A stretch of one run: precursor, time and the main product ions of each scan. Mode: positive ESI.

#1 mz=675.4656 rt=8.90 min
mz[81.0692]=1
mz[109.1026]=1
mz[123.0419]=1
mz[184.0730]=1
mz[239.2342]=1
mz[263.2388]=1
mz[311.2931]=1
mz[313.2724]=1
mz[575.5062]=7
mz[576.5044]=3
mz[577.5137]=3
mz[642.4138]=1
mz[643.4142]=1
mz[672.4326]=4
mz[672.9374]=4
mz[673.3760]=1
mz[673.4244]=2
mz[673.9417]=1
mz[675.4641]=100

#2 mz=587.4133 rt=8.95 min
mz[139.0743]=3
mz[229.1438]=6
mz[311.2945]=7
mz[489.3535]=9
mz[493.3843]=4
mz[527.1636]=3
mz[558.0200]=12
mz[584.3827]=4
mz[584.5416]=3
mz[585.3997]=22
mz[587.4131]=100

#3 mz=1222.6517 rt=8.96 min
mz[220.0374]=18
mz[448.1143]=5
mz[595.4722]=100
mz[596.4805]=32
mz[597.4783]=12
mz[628.1892]=6
mz[814.4993]=20
mz[815.5096]=11
mz[816.5115]=4
mz[844.5016]=5
mz[1060.5859]=5
mz[1219.8027]=4

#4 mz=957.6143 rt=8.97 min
mz[243.2110]=8
mz[261.2216]=25
mz[262.2267]=5
mz[263.2364]=6
mz[335.2583]=61
mz[336.2621]=17
mz[337.2742]=100
mz[338.2781]=22
mz[339.2875]=9
mz[353.2680]=6
mz[597.4878]=25
mz[598.4894]=11
mz[615.4979]=69
mz[616.5008]=33
mz[617.5042]=7

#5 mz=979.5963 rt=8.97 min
mz[337.2742]=1
mz[683.3613]=3
mz[684.3665]=1
mz[699.3637]=2
mz[977.5824]=1
mz[979.5974]=100

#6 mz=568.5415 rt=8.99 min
mz[170.1541]=67
mz[171.1581]=7
mz[184.1705]=17
mz[382.3712]=4
mz[456.4566]=3
mz[550.5251]=3
mz[551.5229]=5
mz[552.5253]=3
mz[566.5260]=4
mz[568.5422]=100

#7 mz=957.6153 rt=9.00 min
mz[123.1167]=5
mz[135.1161]=5
mz[149.1323]=5
mz[163.1479]=5
mz[243.2109]=10
mz[259.2065]=5
mz[261.2210]=33
mz[262.2263]=8
mz[263.2372]=9
mz[317.2494]=4
mz[333.2420]=4
mz[335.2588]=82
mz[336.2603]=17
mz[337.2736]=100
mz[338.2772]=20
mz[339.2872]=8
mz[353.2694]=6
mz[597.4873]=24
mz[598.4892]=12
mz[615.4985]=88
mz[616.5013]=36
mz[617.5041]=8

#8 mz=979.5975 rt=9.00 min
mz[336.2546]=1
mz[337.2676]=1
mz[339.2892]=1
mz[355.2867]=1
mz[683.3599]=2
mz[684.3668]=1
mz[699.3549]=3
mz[700.3621]=1
mz[701.3571]=1
mz[817.5367]=1
mz[976.5805]=1
mz[977.5768]=1
mz[979.5969]=100

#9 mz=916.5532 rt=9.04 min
mz[152.0701]=10
mz[161.1270]=6
mz[179.1380]=5
mz[188.0934]=23
mz[206.1032]=9
mz[220.0374]=6
mz[261.2213]=5
mz[277.2169]=10
mz[286.0687]=5
mz[295.2226]=5
mz[304.0823]=7
mz[337.2742]=11
mz[595.4762]=7
mz[597.4873]=93
mz[598.4911]=45
mz[599.5024]=13
mz[613.4804]=100
mz[614.4850]=40
mz[615.4948]=7
mz[816.5121]=8
mz[817.5287]=5
mz[832.5182]=11
mz[833.5057]=5
mz[834.5167]=5
mz[880.5296]=8
mz[882.5346]=6
mz[900.5634]=9
mz[916.5491]=10

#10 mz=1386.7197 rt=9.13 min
mz[220.0372]=16
mz[250.0475]=6
mz[597.4890]=100
mz[598.4918]=39
mz[599.4966]=10
mz[816.5186]=24
mz[817.5190]=13
mz[818.5270]=4
mz[846.5285]=9
mz[847.5300]=4
mz[1386.7224]=5

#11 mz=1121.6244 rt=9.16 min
mz[145.0487]=1
mz[163.0569]=1
mz[184.0726]=1
mz[335.2570]=2
mz[336.2637]=1
mz[338.2793]=1
mz[339.2861]=1
mz[381.3005]=1
mz[430.1868]=1
mz[615.5010]=1
mz[777.5508]=1
mz[843.3989]=4
mz[844.3998]=2
mz[979.5914]=1
mz[980.5867]=1
mz[981.6015]=1
mz[1121.6234]=100

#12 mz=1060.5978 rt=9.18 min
mz[220.0379]=17
mz[466.1331]=6
mz[595.4742]=100
mz[596.4747]=41
mz[597.4803]=8
mz[814.5033]=16
mz[815.5086]=8
mz[1060.5977]=5

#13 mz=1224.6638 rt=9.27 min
mz[152.0707]=5
mz[220.0372]=12
mz[250.0477]=5
mz[597.4880]=100
mz[598.4915]=36
mz[599.4954]=9
mz[628.1852]=6
mz[816.5170]=17
mz[817.5203]=10
mz[846.5296]=4
mz[864.5380]=7
mz[1224.6685]=7

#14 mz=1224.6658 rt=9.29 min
mz[152.0707]=5
mz[220.0374]=13
mz[250.0474]=4
mz[597.4883]=100
mz[598.4920]=41
mz[599.4944]=10
mz[628.1830]=4
mz[816.5174]=17
mz[817.5201]=9
mz[846.5284]=4
mz[864.5384]=4
mz[1224.6661]=6

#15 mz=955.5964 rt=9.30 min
mz[259.2031]=1
mz[261.2221]=1
mz[277.2171]=1
mz[313.2761]=1
mz[314.2774]=1
mz[337.2753]=2
mz[351.2538]=1
mz[355.2855]=1
mz[613.4878]=1
mz[614.4865]=1
mz[659.3586]=1
mz[660.3790]=1
mz[699.3572]=4
mz[700.3530]=1
mz[820.5499]=1
mz[955.5972]=100

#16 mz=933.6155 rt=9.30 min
mz[239.2380]=5
mz[243.2109]=8
mz[261.2216]=47
mz[262.2238]=8
mz[313.2741]=100
mz[314.2780]=22
mz[317.2469]=5
mz[335.2590]=91
mz[336.2619]=19
mz[353.2673]=5
mz[573.4880]=35
mz[574.4902]=16
mz[591.4981]=33
mz[592.5013]=13

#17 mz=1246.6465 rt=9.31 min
mz[164.0084]=6
mz[242.0138]=5
mz[290.0426]=49
mz[326.0597]=9
mz[470.1092]=5
mz[488.1111]=12
mz[491.1385]=15
mz[552.1888]=86
mz[553.1974]=18
mz[554.1954]=6
mz[597.5023]=9
mz[619.4661]=5
mz[632.1544]=11
mz[633.1605]=6
mz[650.1669]=54
mz[651.1666]=11
mz[717.4451]=15
mz[718.4542]=6
mz[760.4879]=25
mz[761.4987]=12
mz[762.4894]=8
mz[838.5067]=6
mz[886.4979]=7
mz[887.5327]=11
mz[923.5371]=5
mz[1210.6248]=6
mz[1228.6488]=10
mz[1246.6478]=100

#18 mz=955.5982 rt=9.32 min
mz[149.1342]=1
mz[151.1140]=2
mz[249.2222]=1
mz[261.2204]=1
mz[277.2152]=14
mz[278.2217]=3
mz[295.2249]=1
mz[337.2732]=8
mz[338.2756]=2
mz[339.2887]=1
mz[351.2543]=7
mz[352.2541]=1
mz[353.2650]=1
mz[613.4863]=15
mz[614.4861]=9
mz[615.4836]=2
mz[617.5117]=1
mz[659.3568]=5
mz[660.3611]=1
mz[699.3564]=5
mz[700.3614]=3
mz[793.5564]=1
mz[794.5522]=1
mz[820.5448]=1
mz[951.5767]=1
mz[953.5276]=1
mz[953.5751]=2
mz[955.5961]=100

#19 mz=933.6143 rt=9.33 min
mz[95.0850]=6
mz[137.1308]=6
mz[184.0738]=4
mz[243.2066]=10
mz[261.2218]=43
mz[262.2299]=7
mz[311.2566]=5
mz[313.2749]=100
mz[314.2780]=28
mz[317.2503]=9
mz[335.2589]=79
mz[336.2626]=22
mz[337.2704]=13
mz[353.2667]=9
mz[573.4866]=40
mz[574.4868]=14
mz[575.5008]=6
mz[591.4993]=30
mz[592.5030]=10
mz[593.4991]=4
mz[615.4982]=9

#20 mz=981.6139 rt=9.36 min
mz[282.2800]=3
mz[336.2611]=1
mz[339.2898]=2
mz[340.2921]=1
mz[355.2862]=1
mz[357.2903]=1
mz[637.5402]=1
mz[685.3756]=3
mz[686.3796]=1
mz[699.3539]=2
mz[700.3615]=1
mz[819.5604]=1
mz[977.5779]=5
mz[978.5778]=8
mz[979.5901]=4
mz[981.6121]=100

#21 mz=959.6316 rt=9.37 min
mz[243.2120]=8
mz[261.2226]=28
mz[262.2263]=4
mz[265.2532]=5
mz[277.2172]=5
mz[335.2585]=67
mz[336.2626]=18
mz[337.2733]=9
mz[339.2901]=100
mz[340.2931]=19
mz[353.2704]=5
mz[599.5022]=27
mz[600.5054]=12
mz[617.5156]=39
mz[618.5172]=23
mz[619.5198]=4
mz[955.5977]=14
mz[956.6025]=20
mz[957.6033]=9

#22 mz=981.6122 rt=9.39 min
mz[109.1029]=1
mz[121.1042]=1
mz[226.9517]=1
mz[263.2340]=1
mz[282.2805]=2
mz[304.2617]=1
mz[308.2982]=1
mz[336.2596]=1
mz[339.2882]=2
mz[340.2899]=1
mz[355.2820]=2
mz[373.2973]=1
mz[577.5286]=1
mz[600.5185]=1
mz[619.5336]=1
mz[685.3811]=2
mz[686.3864]=1
mz[697.3434]=1
mz[699.3566]=3
mz[700.3570]=1
mz[819.5587]=1
mz[977.5851]=2
mz[978.5845]=4
mz[979.5963]=3
mz[981.6121]=100

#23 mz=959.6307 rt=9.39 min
mz[243.2123]=7
mz[261.2225]=29
mz[262.2251]=7
mz[265.2531]=5
mz[335.2594]=67
mz[336.2614]=15
mz[337.2697]=6
mz[339.2898]=81
mz[340.2926]=18
mz[353.2703]=4
mz[599.5039]=27
mz[600.5063]=12
mz[617.5131]=33
mz[618.5156]=17
mz[619.5210]=4
mz[699.3563]=5
mz[955.5977]=72
mz[956.5978]=100
mz[957.6036]=32

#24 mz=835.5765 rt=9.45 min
mz[184.0730]=100
mz[185.0761]=5
mz[835.5720]=21

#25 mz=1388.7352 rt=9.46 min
mz[152.0708]=5
mz[220.0376]=16
mz[250.0478]=6
mz[466.1326]=4
mz[599.5040]=100
mz[600.5067]=39
mz[601.5092]=9
mz[790.2380]=7
mz[818.5330]=26
mz[819.5374]=12
mz[848.5428]=8
mz[866.5571]=6
mz[1064.6309]=6
mz[1226.6781]=5
mz[1388.7341]=12

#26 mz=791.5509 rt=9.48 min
mz[184.0734]=100
mz[185.0785]=6
mz[393.2990]=5
mz[791.5540]=15

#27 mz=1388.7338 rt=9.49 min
mz[152.0704]=4
mz[220.0373]=18
mz[250.0478]=7
mz[599.5038]=100
mz[600.5074]=40
mz[601.5105]=8
mz[790.2352]=5
mz[818.5337]=25
mz[819.5379]=11
mz[848.5439]=8
mz[866.5563]=6
mz[1388.7335]=8

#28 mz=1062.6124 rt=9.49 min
mz[152.0707]=6
mz[220.0371]=12
mz[466.1324]=6
mz[597.4886]=100
mz[598.4911]=41
mz[599.4946]=9
mz[816.5175]=13
mz[817.5186]=6
mz[864.5401]=4
mz[1026.5917]=4
mz[1062.6117]=6

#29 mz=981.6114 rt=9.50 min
mz[699.3558]=5
mz[979.5972]=100
mz[981.6095]=38

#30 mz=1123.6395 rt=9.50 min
mz[184.0729]=1
mz[261.2300]=1
mz[337.2726]=1
mz[338.2894]=1
mz[598.4944]=1
mz[599.5018]=1
mz[843.4002]=2
mz[844.4008]=1
mz[845.4155]=2
mz[955.6005]=1
mz[980.5950]=1
mz[1123.6396]=100

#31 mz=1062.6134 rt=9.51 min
mz[220.0373]=15
mz[250.0481]=4
mz[466.1319]=5
mz[597.4882]=100
mz[598.4918]=43
mz[599.4963]=9
mz[816.5175]=14
mz[817.5212]=8
mz[1062.6111]=4

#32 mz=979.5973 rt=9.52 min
mz[261.2258]=1
mz[304.2622]=2
mz[311.1471]=1
mz[337.2744]=1
mz[575.5062]=1
mz[587.5447]=1
mz[683.3586]=1
mz[685.3774]=1
mz[699.3600]=5
mz[700.3646]=1
mz[701.3533]=1
mz[979.5961]=100

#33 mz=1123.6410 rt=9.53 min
mz[184.0747]=5
mz[598.4852]=3
mz[1123.6417]=100

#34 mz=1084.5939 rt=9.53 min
mz[164.0089]=6
mz[206.0207]=11
mz[242.0152]=6
mz[272.0283]=5
mz[290.0406]=29
mz[305.0841]=8
mz[326.0573]=4
mz[329.0857]=5
mz[390.1409]=41
mz[452.0943]=5
mz[470.1064]=29
mz[471.1093]=4
mz[488.1138]=100
mz[489.1155]=13
mz[597.4892]=6
mz[619.4703]=9
mz[620.4697]=6
mz[717.4515]=13
mz[760.4853]=9
mz[886.5206]=7
mz[1066.5780]=5
mz[1084.5939]=76

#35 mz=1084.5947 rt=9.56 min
mz[242.0211]=10
mz[263.2388]=9
mz[272.0233]=7
mz[290.0418]=23
mz[291.0437]=8
mz[305.0836]=7
mz[326.0602]=6
mz[329.0851]=6
mz[390.1387]=47
mz[391.1333]=7
mz[452.0943]=10
mz[470.1017]=28
mz[471.1073]=6
mz[488.1140]=100
mz[489.1114]=14
mz[490.1238]=9
mz[601.5214]=5
mz[619.4753]=13
mz[620.4853]=5
mz[621.4723]=5
mz[717.4440]=21
mz[718.4507]=16
mz[760.4893]=25
mz[761.4839]=6
mz[886.5107]=6
mz[1066.6141]=5
mz[1067.5845]=8
mz[1084.5984]=96

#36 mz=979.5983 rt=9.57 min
mz[699.3560]=3
mz[700.3619]=1
mz[817.5515]=1
mz[979.5963]=100

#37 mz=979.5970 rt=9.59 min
mz[261.2217]=1
mz[699.3568]=5
mz[700.3634]=2
mz[817.5535]=1
mz[979.5970]=100

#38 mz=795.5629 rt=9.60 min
mz[149.1318]=5
mz[184.0733]=100
mz[185.0758]=6
mz[243.2108]=5
mz[261.2217]=25
mz[262.2250]=4
mz[335.2583]=21
mz[336.2614]=6
mz[337.2739]=29
mz[338.2767]=6
mz[353.2693]=6
mz[597.4856]=5
mz[613.4838]=5
mz[615.5001]=13
mz[616.5001]=7

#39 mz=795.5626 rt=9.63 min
mz[163.1476]=6
mz[184.0735]=100
mz[185.0769]=5
mz[243.2112]=5
mz[261.2213]=20
mz[263.2380]=4
mz[335.2587]=46
mz[336.2624]=11
mz[337.2738]=57
mz[338.2776]=13
mz[339.2864]=4
mz[597.4867]=10
mz[598.4901]=4
mz[613.4787]=15
mz[614.4868]=7
mz[615.4949]=23
mz[616.5029]=12
mz[737.4750]=11
mz[738.4834]=5

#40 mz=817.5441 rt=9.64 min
mz[184.0738]=40
mz[185.0761]=2
mz[521.3099]=7
mz[522.3190]=2
mz[537.3021]=11
mz[538.3079]=2
mz[631.5625]=4
mz[635.4609]=2
mz[637.4787]=2
mz[673.6159]=9
mz[674.6178]=5
mz[675.6207]=2
mz[759.4576]=2
mz[817.5439]=100

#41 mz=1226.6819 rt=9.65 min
mz[152.0708]=5
mz[220.0373]=15
mz[250.0474]=5
mz[599.5040]=100
mz[600.5073]=42
mz[601.5111]=9
mz[628.1854]=6
mz[818.5331]=20
mz[819.5371]=9
mz[848.5430]=5
mz[866.5535]=5
mz[1226.6790]=8

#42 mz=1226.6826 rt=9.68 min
mz[220.0374]=16
mz[250.0476]=5
mz[599.5043]=100
mz[600.5079]=42
mz[601.5113]=9
mz[628.1834]=4
mz[818.5339]=19
mz[819.5361]=10
mz[1226.6859]=4

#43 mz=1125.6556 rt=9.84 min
mz[845.4150]=3
mz[846.4186]=1
mz[1125.6553]=100

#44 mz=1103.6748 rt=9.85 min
mz[145.0500]=14
mz[163.0601]=48
mz[261.2224]=5
mz[263.2387]=6
mz[335.2597]=8
mz[337.2750]=100
mz[338.2785]=24
mz[339.2864]=10
mz[599.5060]=26
mz[600.5058]=14
mz[617.5143]=62
mz[618.5186]=25
mz[619.5229]=5

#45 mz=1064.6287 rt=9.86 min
mz[152.0709]=5
mz[220.0372]=13
mz[466.1318]=5
mz[599.5045]=100
mz[600.5077]=42
mz[601.5110]=9
mz[818.5336]=13
mz[819.5378]=7
mz[1064.6278]=5

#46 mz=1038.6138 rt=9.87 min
mz[220.0376]=16
mz[466.1321]=5
mz[573.4886]=100
mz[574.4909]=40
mz[575.4957]=9
mz[792.5176]=16
mz[793.5220]=8
mz[1038.6158]=6

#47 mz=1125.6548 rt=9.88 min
mz[466.1310]=3
mz[599.5063]=3
mz[600.5089]=3
mz[847.4299]=3
mz[1125.6558]=100

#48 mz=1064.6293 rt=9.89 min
mz[220.0373]=15
mz[466.1326]=5
mz[599.5041]=100
mz[600.5074]=42
mz[601.5109]=9
mz[818.5337]=14
mz[819.5374]=7
mz[1064.6274]=4

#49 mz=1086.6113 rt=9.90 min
mz[206.0187]=6
mz[242.0209]=4
mz[290.0408]=27
mz[305.0829]=6
mz[329.0829]=7
mz[390.1384]=32
mz[391.1448]=7
mz[452.0940]=9
mz[470.1058]=26
mz[471.1065]=5
mz[488.1153]=100
mz[489.1199]=15
mz[599.5078]=5
mz[600.5089]=4
mz[621.4868]=5
mz[719.4609]=11
mz[762.5060]=11
mz[763.5056]=6
mz[888.5464]=6
mz[1068.5959]=4
mz[1086.6091]=83

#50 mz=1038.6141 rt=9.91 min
mz[220.0368]=11
mz[250.0497]=6
mz[466.1314]=7
mz[573.4893]=100
mz[574.4926]=41
mz[575.4963]=8
mz[792.5185]=11
mz[793.5165]=6
mz[1038.6110]=5

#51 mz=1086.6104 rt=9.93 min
mz[206.0192]=7
mz[242.0220]=5
mz[272.0325]=5
mz[290.0413]=36
mz[305.0901]=7
mz[326.0646]=6
mz[329.0856]=6
mz[390.1400]=34
mz[391.1419]=6
mz[452.0949]=11
mz[470.1033]=22
mz[488.1153]=100
mz[489.1180]=18
mz[599.4999]=6
mz[621.4861]=7
mz[622.4821]=5
mz[719.4606]=15
mz[762.4998]=11
mz[888.5441]=9
mz[889.5333]=6
mz[1068.6061]=5
mz[1086.6088]=72

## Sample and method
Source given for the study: food metagenome
Mass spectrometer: maXis
Study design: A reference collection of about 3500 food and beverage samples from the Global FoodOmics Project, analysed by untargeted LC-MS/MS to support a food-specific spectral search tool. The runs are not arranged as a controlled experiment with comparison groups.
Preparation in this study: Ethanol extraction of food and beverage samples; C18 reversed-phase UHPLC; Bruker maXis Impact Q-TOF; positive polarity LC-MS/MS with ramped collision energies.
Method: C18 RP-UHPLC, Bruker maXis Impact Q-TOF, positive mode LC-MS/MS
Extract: ethanol
Material: food and beverage
Title: Global Foodomics dataset 3500
Tags: food
